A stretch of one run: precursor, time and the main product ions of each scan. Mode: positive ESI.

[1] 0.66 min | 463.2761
mz,intensity
463.278,100
418.223,22
119.086,13
120.091,11
430.093,10
418.212,7
255.066,6
135.080,4
342.989,3
121.095,2
137.096,1

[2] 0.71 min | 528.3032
mz,intensity
468.126,100
394.084,98
528.302,88
415.207,78
334.045,40
119.082,36
304.043,29
260.011,27
468.156,24
248.020,9

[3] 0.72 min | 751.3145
mz,intensity
437.192,100
337.107,27
440.199,9
439.195,4

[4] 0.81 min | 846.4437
mz,intensity
415.212,100
432.238,26
846.442,15
119.086,10
281.139,5

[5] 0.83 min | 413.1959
mz,intensity
413.194,100
133.064,89
279.127,81
263.136,14
119.092,13
180.989,9
105.071,9
306.997,5

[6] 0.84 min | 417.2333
mz,intensity
119.087,100
120.089,68
136.082,24
121.091,20
135.077,17
133.066,11
91.053,8
297.120,7
283.138,7
134.064,5
400.203,5
148.899,5
137.087,5
107.083,5
65.037,4

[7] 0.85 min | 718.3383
mz,intensity
415.216,100
272.108,64
718.329,54
119.085,52
304.132,13
438.205,10
281.139,8
658.029,7
596.116,7
135.076,5

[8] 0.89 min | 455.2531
mz,intensity
455.255,100
59.063,19
395.208,2
335.192,2
395.145,1

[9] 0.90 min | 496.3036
mz,intensity
496.306,100
100.112,14
438.207,12
437.192,5
83.088,4
362.102,2
436.206,2
397.198,2

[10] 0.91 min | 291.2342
mz,intensity
291.234,100
141.147,48
142.149,26
140.143,24
249.186,4
85.081,2

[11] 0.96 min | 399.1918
mz,intensity
338.969,100
343.127,66
256.970,40
119.088,5

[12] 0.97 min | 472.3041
mz,intensity
427.220,100
119.084,58
427.200,23
88.112,23
133.061,21
472.307,13
153.090,8

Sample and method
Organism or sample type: Homo sapiens
Treatment: vehicle control (untreated)
Material: white adipose tissue
Method: positive ion mode
Data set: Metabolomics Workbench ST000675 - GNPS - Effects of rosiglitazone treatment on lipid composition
